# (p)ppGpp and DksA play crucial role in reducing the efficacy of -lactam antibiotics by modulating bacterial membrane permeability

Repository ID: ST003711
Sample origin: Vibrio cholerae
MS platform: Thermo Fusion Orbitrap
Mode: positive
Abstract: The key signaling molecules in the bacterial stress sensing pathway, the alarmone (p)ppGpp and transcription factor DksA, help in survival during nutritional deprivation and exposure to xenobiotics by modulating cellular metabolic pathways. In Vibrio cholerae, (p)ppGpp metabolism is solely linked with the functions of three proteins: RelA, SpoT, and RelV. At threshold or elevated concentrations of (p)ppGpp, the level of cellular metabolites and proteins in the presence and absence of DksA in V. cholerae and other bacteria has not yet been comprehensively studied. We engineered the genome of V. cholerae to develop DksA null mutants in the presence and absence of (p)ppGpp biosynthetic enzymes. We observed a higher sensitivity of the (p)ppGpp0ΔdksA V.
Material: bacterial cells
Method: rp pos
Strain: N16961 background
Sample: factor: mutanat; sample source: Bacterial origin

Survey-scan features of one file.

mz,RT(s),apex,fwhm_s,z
212.959,72,8.5e3,7,-
271.090,72,8.2e3,9,-
199.020,72,7.5e3,7,-
239.149,72,4.7e3,14,-
159.102,72,4.1e3,41,-
143.082,72,3.9e3,21,-
176.055,73,2.6e4,11,-
198.037,73,2.2e4,11,-
267.132,73,9.7e3,7,-
158.045,73,6.6e3,16,-
306.300,75,1.9e4,16,-
141.959,75,1.9e4,41,-
172.977,75,1.6e4,14,-
143.997,75,1.1e4,14,-
141.091,75,9.4e3,18,-
183.102,75,9.4e3,46,-
84.081,75,8.2e3,11,-
278.233,75,7.9e3,11,-
128.019,75,7.4e3,9,-
309.089,75,6.5e3,12,-
406.146,75,6.0e3,18,-
70.065,75,5.6e3,27,-
299.126,75,4.9e3,11,-
128.107,75,4.1e3,19,-
125.986,77,1.8e4,16,-
286.090,77,1.5e4,11,-
332.280,77,9.2e3,12,-
702.092,77,9.1e3,19,-
166.053,77,8.2e3,12,-
158.003,77,7.4e3,11,-
159.969,77,6.4e3,28,-
134.045,77,5.4e3,9,-
241.180,77,4.0e3,58,-
88.039,77,3.9e3,23,-
320.316,79,3.0e4,16,1
680.110,79,2.7e4,14,1
276.108,79,8.1e3,9,-
365.049,79,6.6e3,25,-
184.986,79,5.1e3,11,-
179.106,79,4.4e3,21,-
193.029,79,4.3e3,23,-
464.374,79,3.7e3,9,-
80.050,81,3.6e4,156,-
220.082,81,3.1e4,16,1
104.053,81,2.2e4,11,-
168.066,81,1.3e4,14,-
172.040,81,9.4e3,7,-
207.080,81,5.4e3,9,-
113.964,81,4.2e3,16,-
378.151,81,3.9e3,12,-
251.070,82,2.1e4,14,-
148.043,82,1.7e4,12,-
398.290,82,1.0e4,7,-
177.164,82,8.9e3,521,-
384.275,82,6.8e3,7,-
96.045,82,5.2e3,7,-
203.016,82,3.9e3,11,-
112.076,82,3.4e3,9,-
220.178,82,2.9e3,12,-
131.034,84,6.8e3,11,-
161.117,84,4.4e3,21,-
285.243,84,3.9e3,28,-
246.097,84,3.8e3,11,-
141.014,84,2.6e3,14,-
207.211,86,3.9e3,21,-
191.179,86,3.8e3,19,-
465.128,86,2.9e3,14,-
171.026,88,1.1e4,11,-
139.148,88,1.0e4,197,-
449.122,88,4.5e3,28,-
142.948,88,3.2e3,19,-
83.049,88,3.1e3,21,-
118.094,88,2.9e3,12,-
184.058,88,2.8e3,9,-
97.065,89,1.3e4,406,-
171.174,89,9.4e3,202,-
147.029,89,8.3e3,12,-
76.039,89,6.7e3,9,-
75.081,89,6.0e3,168,-
217.107,89,5.4e3,53,-
278.183,89,4.8e3,12,-
139.039,89,3.9e3,21,-
174.128,89,3.9e3,39,-
165.091,91,3.8e4,66,-
275.135,91,7.0e3,16,-
223.160,91,5.9e3,12,-
280.097,91,3.9e3,25,-
392.288,91,3.7e3,14,-
166.986,91,3.4e3,16,-
107.967,91,3.3e3,12,-
161.132,91,2.9e3,12,-
123.055,93,3.0e4,11,-
240.108,93,2.6e4,11,-
119.086,93,1.2e4,161,-
373.081,93,6.1e3,34,-
469.099,93,5.4e3,78,-
136.120,93,5.2e3,23,-
72.045,93,4.9e3,112,-
252.189,93,4.3e3,18,-
203.164,93,3.4e3,9,-
115.087,93,3.2e3,16,-
347.229,93,3.2e3,7,-
163.039,93,2.6e3,25,-
205.071,95,3.7e4,12,1
187.060,95,2.0e4,12,-
261.037,95,1.5e4,11,-
247.129,95,1.3e4,14,-
145.050,95,1.3e4,16,-
467.137,95,1.1e4,7,-
205.118,95,9.2e3,16,-
175.024,95,5.3e3,12,-
464.131,95,4.4e3,42,-
226.159,95,4.1e3,14,-
169.050,95,4.0e3,7,-
306.243,95,3.8e3,21,-
617.196,95,2.8e3,19,-
210.061,97,1.8e4,14,-
129.018,97,1.2e4,14,-
85.029,97,1.1e4,19,-
136.953,97,1.0e4,23,-
276.987,97,9.6e3,14,-
307.034,97,8.7e3,11,-
236.998,97,7.6e3,12,-
159.113,97,7.1e3,62,-
344.091,97,6.4e3,21,-
107.049,97,6.2e3,174,-
437.090,97,6.1e3,7,-
193.121,97,5.3e3,50,-
281.248,97,5.2e3,71,-
288.225,97,5.0e3,34,-
323.006,97,4.5e3,7,-
157.013,97,3.4e3,12,-
95.049,97,3.0e3,16,-
381.102,98,3.2e4,7,-
234.097,98,2.1e4,18,-
141.091,98,1.0e4,16,-
223.160,98,7.5e3,12,-
241.253,98,3.9e3,42,-
193.034,98,3.7e3,7,-
130.965,100,1.4e4,53,-
246.117,100,6.4e3,16,-
116.107,100,5.4e3,170,-
256.160,100,5.2e3,35,-
214.090,100,4.5e3,87,-
118.094,100,3.5e3,34,-
186.991,100,3.3e3,12,-
96.089,100,3.3e3,30,-
165.091,102,3.4e4,9,-
175.002,102,2.9e4,14,-
296.063,102,1.0e4,11,-
250.130,102,5.7e3,12,-
431.086,102,5.3e3,57,-
138.043,104,2.5e4,11,-
311.040,104,1.3e4,9,-
419.263,104,9.5e3,11,-
183.101,104,8.3e3,21,-
274.081,104,6.9e3,9,-
224.078,104,5.4e3,19,-
243.232,104,5.0e3,165,-
375.237,104,4.6e3,9,-
128.107,104,3.8e3,23,-
197.115,104,3.7e3,18,-
272.267,104,3.2e3,19,-
267.196,104,3.0e3,28,-
433.279,105,1.6e4,12,-
180.088,105,1.5e4,16,-
185.190,105,1.2e4,151,-
163.062,105,1.0e4,18,-
246.145,105,9.7e3,18,-
220.998,105,8.7e3,11,-
181.010,105,8.5e3,11,-
93.070,105,8.2e3,138,-
171.102,105,6.4e3,60,-
115.039,105,6.2e3,69,-
320.145,105,4.2e3,7,-
179.106,105,4.0e3,14,-
411.297,105,4.0e3,7,-
203.107,105,3.6e3,11,-
285.243,105,3.3e3,18,-
173.080,105,2.9e3,34,-
182.104,107,8.3e3,12,-
185.128,107,6.2e3,7,-
76.039,107,5.9e3,156,-
362.985,107,5.4e3,37,-
119.070,107,5.0e3,44,-
520.139,107,4.8e3,53,-
155.134,107,4.4e3,27,-
146.081,107,3.8e3,14,-
161.970,107,3.7e3,30,-
106.004,107,3.4e3,97,-
152.032,109,1.5e4,14,-
141.091,109,1.0e4,35,-
129.066,109,4.7e3,41,-
219.211,109,3.5e3,50,-
162.058,111,1.6e4,11,-
203.143,111,5.0e3,67,-
272.230,111,3.1e3,14,-
131.951,111,2.9e3,21,-
130.965,112,1.5e4,27,-
332.145,112,9.5e3,23,-
